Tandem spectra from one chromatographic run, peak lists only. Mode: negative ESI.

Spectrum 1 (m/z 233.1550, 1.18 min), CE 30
**large [> 20 %]** 233.155
**small [≤ 20 %]** 83.051, 96.971, 164.945, 164.958, 186.947

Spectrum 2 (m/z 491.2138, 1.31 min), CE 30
**large [> 20 %]** 61.988, 69.008
**small [≤ 20 %]** 58.950, 84.025, 87.040, 87.082, 94.962, 97.877, 112.987, 122.106, 319.890, 366.764, 401.089

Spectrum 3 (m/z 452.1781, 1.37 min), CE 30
**large [> 20 %]** 61.988
**small [≤ 20 %]** 51.975, 85.084, 138.061, 157.052, 191.064, 201.814, 220.027, 233.213, 278.832, 288.888, 308.073, 316.267, 332.700, 396.160

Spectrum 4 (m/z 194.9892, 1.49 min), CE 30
**large [> 20 %]** 130.994
**small [≤ 20 %]** 92.930, 126.980, 151.077

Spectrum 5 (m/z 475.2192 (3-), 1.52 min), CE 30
**large [> 20 %]** 103.933, 112.987, 114.123, 135.494, 137.515, 154.198, 156.223, 168.677, 225.908, 227.643, 233.392, 250.364, 340.014, 353.517, 475.218, 983.198

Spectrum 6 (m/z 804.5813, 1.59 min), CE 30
**large [> 20 %]** 60.972, 61.988, 79.945, 85.012, 103.870, 107.852, 113.033, 177.870, 208.779, 221.020, 281.250, 344.923, 413.260, 480.959, 775.178, 781.131

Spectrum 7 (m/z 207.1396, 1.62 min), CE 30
**large [> 20 %]** 162.984, 207.140
**small [≤ 20 %]** 61.988, 62.024, 87.926, 92.997, 103.921, 118.994, 139.002, 160.941, 160.948, 163.041, 163.077, 166.993, 186.999

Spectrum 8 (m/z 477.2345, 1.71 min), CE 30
**large [> 20 %]** 61.931, 61.988, 63.075, 68.913, 87.009, 112.986, 144.988, 285.015, 455.884

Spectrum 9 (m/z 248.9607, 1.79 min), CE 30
**large [> 20 %]** 112.987
**small [≤ 20 %]** 154.975

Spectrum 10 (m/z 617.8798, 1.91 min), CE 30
**large [> 20 %]** 102.958, 112.987
**small [≤ 20 %]** 90.974, 225.218, 238.931, 270.142, 303.015, 307.243, 377.216, 589.111

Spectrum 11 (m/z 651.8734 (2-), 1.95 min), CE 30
**large [> 20 %]** 97.259, 97.263, 102.958, 112.987
**small [≤ 20 %]** 91.465, 102.174, 119.657, 133.933, 174.993, 233.047, 360.762, 387.048, 502.989, 510.981, 563.208, 572.017, 627.279, 939.527, 1025.421, 1181.954

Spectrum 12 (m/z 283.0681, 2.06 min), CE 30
**large [> 20 %]** 80.966
**small [≤ 20 %]** 57.034, 59.014, 221.155, 239.166, 239.202, 265.181

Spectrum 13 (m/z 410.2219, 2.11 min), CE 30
**large [> 20 %]** 61.988
**small [≤ 20 %]** 97.903, 112.987, 239.186

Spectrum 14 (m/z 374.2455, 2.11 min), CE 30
**large [> 20 %]** 374.245
**small [≤ 20 %]** 61.988

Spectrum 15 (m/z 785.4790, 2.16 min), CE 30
**large [> 20 %]** 132.938, 170.847, 231.176, 332.824, 370.159, 639.769, 679.386, 713.241

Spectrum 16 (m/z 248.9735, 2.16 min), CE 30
**large [> 20 %]** 248.973
**small [≤ 20 %]** 79.958, 108.023, 112.987

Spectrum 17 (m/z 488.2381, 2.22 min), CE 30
**large [> 20 %]** 61.988, 112.987
**small [≤ 20 %]** 68.996, 83.109, 87.868, 94.113, 124.070, 263.322, 413.408, 466.003

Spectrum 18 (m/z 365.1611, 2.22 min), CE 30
**large [> 20 %]** 143.109
**small [≤ 20 %]** 61.988, 93.035, 160.977, 262.083, 271.076

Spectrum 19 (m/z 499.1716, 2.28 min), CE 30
**large [> 20 %]** 112.987
**small [≤ 20 %]** 61.988, 68.996, 75.037, 118.027, 145.984, 158.980, 338.788, 478.342

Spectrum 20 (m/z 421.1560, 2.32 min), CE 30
**large [> 20 %]** 61.988, 148.958, 374.245, 375.248
**small [≤ 20 %]** 87.009, 112.987, 166.186, 179.881, 181.898, 181.967, 192.882, 198.051, 216.945

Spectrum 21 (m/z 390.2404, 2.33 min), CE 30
**large [> 20 %]** 390.240
**small [≤ 20 %]** 61.988, 69.163, 87.009, 97.262

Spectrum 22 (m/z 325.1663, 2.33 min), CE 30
**large [> 20 %]** 61.988, 69.085, 151.077, 235.170
**small [≤ 20 %]** 57.034, 97.067, 112.054, 112.987, 113.005, 121.945, 165.006, 244.931, 281.212, 281.249

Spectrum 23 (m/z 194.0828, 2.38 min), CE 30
**large [> 20 %]** 194.083
**small [≤ 20 %]** 92.930, 130.993

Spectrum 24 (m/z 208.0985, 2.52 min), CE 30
**large [> 20 %]** 208.098
**small [≤ 20 %]** 61.988, 87.926, 103.921, 123.947, 125.003, 145.009, 148.987, 151.918, 163.987, 180.058, 180.967, 184.083, 188.999, 198.832

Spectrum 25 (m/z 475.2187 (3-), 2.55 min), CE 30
**large [> 20 %]** 105.557, 112.987, 113.055, 124.503, 127.041, 139.593, 143.879, 190.604, 250.187, 256.076, 278.596, 315.112, 400.908, 819.320, 1072.618, 1261.784, 1360.283

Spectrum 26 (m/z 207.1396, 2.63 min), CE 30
**large [> 20 %]** 162.984, 207.140
**small [≤ 20 %]** 61.988, 69.898, 69.900, 92.997, 103.921, 118.994, 123.007, 139.002, 160.948, 163.005, 166.993, 187.000

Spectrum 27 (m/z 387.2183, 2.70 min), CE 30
**large [> 20 %]** 121.030
**small [≤ 20 %]** 87.009, 89.025, 112.987, 164.036, 237.187, 239.202, 343.228, 387.221

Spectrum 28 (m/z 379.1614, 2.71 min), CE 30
**large [> 20 %]** 61.988, 174.957
**small [≤ 20 %]** 82.897, 86.977, 87.010, 96.961, 99.046, 101.953, 157.994, 166.843, 197.987, 235.103, 265.845, 311.169, 316.059, 326.901

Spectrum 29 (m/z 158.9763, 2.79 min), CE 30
**large [> 20 %]** 97.067, 115.922, 130.985
**small [≤ 20 %]** 57.034, 59.014, 101.025, 102.990, 113.062, 115.077, 116.922, 116.930, 141.057

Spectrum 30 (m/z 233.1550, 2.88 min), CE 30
**large [> 20 %]** 233.155
**small [≤ 20 %]** 83.051, 96.971, 112.987, 116.922, 164.958, 186.947

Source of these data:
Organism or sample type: Homo sapiens
Acquired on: Thermo Q Exactive Orbitrap
Study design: Untargeted lipidomics of MiaPaCa-2 pancreatic cancer cells compared between control and cystine limitation stress adapted (CLSA) cells. The study asks how chronic cystine limitation reprograms lipid metabolism.
Strain: MiaPaCa-2
Extract: methanol/MTBE/water lipid extraction (upper MTBE phase)
Material: pancreatic cancer cells
Sample: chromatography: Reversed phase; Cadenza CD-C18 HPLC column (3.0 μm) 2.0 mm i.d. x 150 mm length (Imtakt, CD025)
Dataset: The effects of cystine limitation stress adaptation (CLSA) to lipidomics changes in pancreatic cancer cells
